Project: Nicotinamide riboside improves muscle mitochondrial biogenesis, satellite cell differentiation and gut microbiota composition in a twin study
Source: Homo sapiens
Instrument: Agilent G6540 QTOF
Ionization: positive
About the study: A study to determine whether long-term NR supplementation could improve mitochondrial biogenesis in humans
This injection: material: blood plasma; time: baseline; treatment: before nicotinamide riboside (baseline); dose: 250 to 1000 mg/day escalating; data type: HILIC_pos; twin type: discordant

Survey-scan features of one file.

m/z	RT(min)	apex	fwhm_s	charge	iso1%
100.113	5.29	3.6e2	7	-	-
571.462	5.30	7.8e2	5	-	-
430.228	5.30	6.8e2	13	-	-
115.086	5.30	5.4e2	6	-	-
428.336	5.30	4.7e2	19	-	-
343.293	5.30	4.6e2	8	-	-
565.563	5.31	6.9e2	13	-	-
203.060	5.31	5.2e2	4	-	-
406.176	5.31	5.1e2	18	-	-
146.091	5.31	4.1e2	12	-	-
522.355	5.32	7.0e2	24	-	-
300.203	5.32	6.6e2	12	-	-
351.326	5.32	5.0e2	13	-	-
190.142	5.32	4.8e2	5	-	-
658.504	5.32	4.8e2	4	-	-
546.308	5.32	4.2e2	4	-	-
585.474	5.32	3.8e2	12	-	-
300.209	5.33	5.9e2	4	-	-
548.496	5.33	5.8e2	23	-	-
131.961	5.33	4.8e2	20	-	-
428.384	5.33	4.8e2	5	-	-
663.494	5.34	6.2e2	10	-	-
169.098	5.34	5.8e2	10	-	-
139.052	5.34	4.8e2	4	-	-
402.353	5.34	4.1e2	6	-	-
274.274	5.35	6.8e2	19	-	-
259.151	5.35	4.1e2	4	-	-
176.143	5.35	4.0e2	8	-	-
226.162	5.36	7.8e2	10	-	-
392.288	5.36	7.2e2	17	-	-
141.103	5.36	4.7e2	4	-	-
513.420	5.36	3.6e2	14	-	-
152.102	5.37	5.2e2	6	-	-
581.279	5.38	5.3e2	17	-	-
144.102	5.38	4.7e2	9	-	-
285.296	5.38	4.1e2	12	-	-
388.251	5.38	4.0e2	10	-	-
165.112	5.38	3.8e2	12	-	-
413.267	5.39	7.6e2	18	-	-
210.158	5.39	6.7e2	5	-	-
196.124	5.39	4.0e2	6	-	-
148.097	5.40	5.3e2	12	-	-
300.203	5.40	4.6e2	4	-	-
381.338	5.40	4.6e2	27	-	-
273.165	5.40	4.1e2	10	-	-
581.275	5.40	4.0e2	9	-	-
153.102	5.40	3.8e2	4	-	-
470.432	5.41	6.8e2	25	-	-
517.390	5.41	5.9e2	18	-	-
166.122	5.41	5.7e2	2	-	-
252.187	5.41	4.9e2	7	-	-
235.000	5.41	4.6e2	16	-	-
750.566	5.41	3.6e2	3	-	-
179.127	5.42	7.3e2	14	-	-
326.252	5.42	6.4e2	39	-	-
310.230	5.42	5.3e2	5	-	-
235.151	5.42	4.5e2	6	-	-
311.057	5.42	4.3e2	5	-	-
104.959	5.43	6.7e2	13	-	-
784.526	5.43	6.4e2	31	-	-
322.283	5.43	6.4e2	10	-	-
754.619	5.43	4.7e2	6	-	-
377.327	5.44	7.5e2	13	-	-
214.252	5.44	5.7e2	4	-	-
586.462	5.44	5.3e2	11	-	-
157.133	5.44	5.3e2	20	-	-
402.357	5.44	4.5e2	13	-	-
200.128	5.44	4.4e2	5	-	-
378.323	5.44	4.1e2	9	-	-
707.490	5.46	7.2e2	23	-	-
114.055	5.46	6.8e2	11	-	-
203.060	5.46	6.6e2	6	-	-
183.113	5.46	5.6e2	27	-	-
238.174	5.46	5.2e2	8	-	-
276.196	5.46	4.8e2	10	-	-
257.268	5.46	3.8e2	3	-	-
114.091	5.46	3.8e2	10	-	-
193.974	5.47	7.3e2	21	-	-
312.326	5.47	5.7e2	9	-	-
250.180	5.47	5.3e2	5	-	-
158.963	5.47	4.5e2	8	-	-
313.365	5.47	4.4e2	11	-	-
497.428	5.47	3.8e2	4	-	-
272.258	5.48	6.6e2	11	-	-
533.295	5.48	6.1e2	5	-	-
89.070	5.49	4.9e2	12	-	-
538.539	5.49	4.0e2	12	-	-
268.154	5.49	3.9e2	4	-	-
599.462	5.49	3.8e2	4	-	-
507.207	5.49	3.6e2	6	-	-
615.486	5.50	5.8e2	22	-	-
111.055	5.50	5.3e2	12	-	-
396.331	5.50	3.9e2	9	-	-
191.128	5.50	3.9e2	7	-	-
425.363	5.51	6.1e2	10	-	-
628.491	5.52	5.6e2	5	-	-
211.145	5.52	5.0e2	6	-	-
206.034	5.52	4.5e2	24	-	-
620.348	5.53	6.6e2	24	-	-
322.285	5.53	4.8e2	16	-	-
311.311	5.53	4.4e2	7	-	-
181.170	5.53	4.4e2	5	-	-
134.079	5.53	4.1e2	7	-	-
141.959	5.53	3.8e2	11	-	-
680.371	5.54	6.6e2	4	-	-
439.385	5.54	5.6e2	4	-	-
266.223	5.54	5.1e2	19	-	-
558.436	5.54	4.2e2	10	-	-
350.892	5.54	4.1e2	11	-	-
388.254	5.55	5.1e2	10	-	-
300.207	5.55	4.6e2	6	-	-
663.500	5.56	7.9e2	8	-	-
135.044	5.56	7.7e2	28	-	-
709.513	5.56	6.5e2	12	-	-
166.086	5.56	6.1e2	4	-	-
316.322	5.56	4.9e2	4	-	-
406.181	5.56	4.1e2	6	-	-
212.117	5.57	6.3e2	8	-	-
214.918	5.57	6.1e2	10	-	-
523.237	5.57	4.1e2	4	-	-
613.476	5.57	4.0e2	7	-	-
427.217	5.58	5.7e2	4	-	-
359.368	5.58	4.3e2	6	-	-
300.201	5.58	4.0e2	7	-	-
302.307	5.58	3.7e2	5	-	-
252.187	5.58	3.6e2	4	-	-
152.104	5.59	6.3e2	7	-	-
562.305	5.59	5.5e2	13	-	-
79.990	5.59	4.8e2	11	-	-
203.061	5.59	4.7e2	4	-	-
428.385	5.59	3.6e2	8	-	-
479.213	5.60	5.7e2	6	-	-
136.112	5.60	4.5e2	4	-	-
238.171	5.60	4.4e2	4	-	-
120.066	5.60	4.4e2	4	-	-
185.093	5.60	4.1e2	7	-	-
530.407	5.61	5.9e2	4	-	-
109.076	5.61	5.7e2	19	-	-
409.370	5.61	5.6e2	24	-	-
257.222	5.61	3.6e2	6	-	-
597.273	5.62	6.3e2	4	-	-
131.162	5.62	4.6e2	8	-	-
251.150	5.62	4.1e2	3	-	-
142.098	5.63	7.8e2	13	-	-
226.158	5.63	6.4e2	11	-	-
250.179	5.63	5.5e2	9	-	-
64.927	5.63	5.2e2	26	-	-
165.112	5.63	4.7e2	9	-	-
179.126	5.63	4.3e2	10	-	-
365.342	5.63	3.7e2	3	-	-
288.922	5.64	8.0e2	2	-	-
316.321	5.64	5.8e2	14	-	-
273.169	5.64	5.3e2	6	-	-
378.326	5.64	3.7e2	6	-	-
152.072	5.65	6.3e2	13	-	-
198.158	5.65	6.2e2	7	-	-
430.227	5.65	5.8e2	17	-	-
399.186	5.65	5.4e2	5	-	-
559.513	5.65	4.9e2	7	-	-
283.173	5.65	3.8e2	5	-	-
302.306	5.66	5.4e2	19	-	-
672.530	5.66	3.6e2	4	-	-
120.982	5.67	5.0e2	21	-	-
313.367	5.67	4.8e2	9	-	-
214.253	5.68	7.7e2	15	-	-
310.229	5.68	5.9e2	25	-	-
384.295	5.68	4.9e2	12	-	-
262.253	5.68	4.8e2	9	-	-
57.033	5.68	4.6e2	8	-	-
356.191	5.68	3.6e2	7	-	-
400.217	5.69	7.6e2	18	-	-
220.133	5.69	5.3e2	4	-	-
285.296	5.69	4.8e2	10	-	-
120.066	5.69	4.2e2	3	-	-
289.291	5.69	3.9e2	11	-	-
283.261	5.69	3.9e2	6	-	-
133.074	5.69	3.6e2	6	-	-
313.241	5.69	3.6e2	2	-	-
605.387	5.70	7.4e2	10	-	-
117.091	5.70	6.3e2	18	-	-
355.160	5.70	4.7e2	5	-	-
750.562	5.70	3.9e2	40	-	-
256.175	5.71	6.8e2	12	-	-
109.076	5.71	6.5e2	5	-	-
158.154	5.71	6.0e2	9	-	-
479.216	5.71	5.5e2	4	-	-
148.096	5.71	5.3e2	12	-	-
344.228	5.71	4.6e2	7	-	-
386.205	5.71	4.6e2	6	-	-
419.315	5.71	4.2e2	10	-	-
334.119	5.72	7.4e2	13	-	-
203.057	5.72	6.4e2	10	-	-
198.159	5.72	6.1e2	4	-	-
86.097	5.72	4.7e2	7	-	-
469.393	5.72	4.2e2	6	-	-
170.128	5.72	4.2e2	4	-	-
702.535	5.72	4.2e2	7	-	-
223.988	5.72	4.1e2	6	-	-
212.118	5.73	6.3e2	16	-	-
381.342	5.73	4.3e2	11	-	-
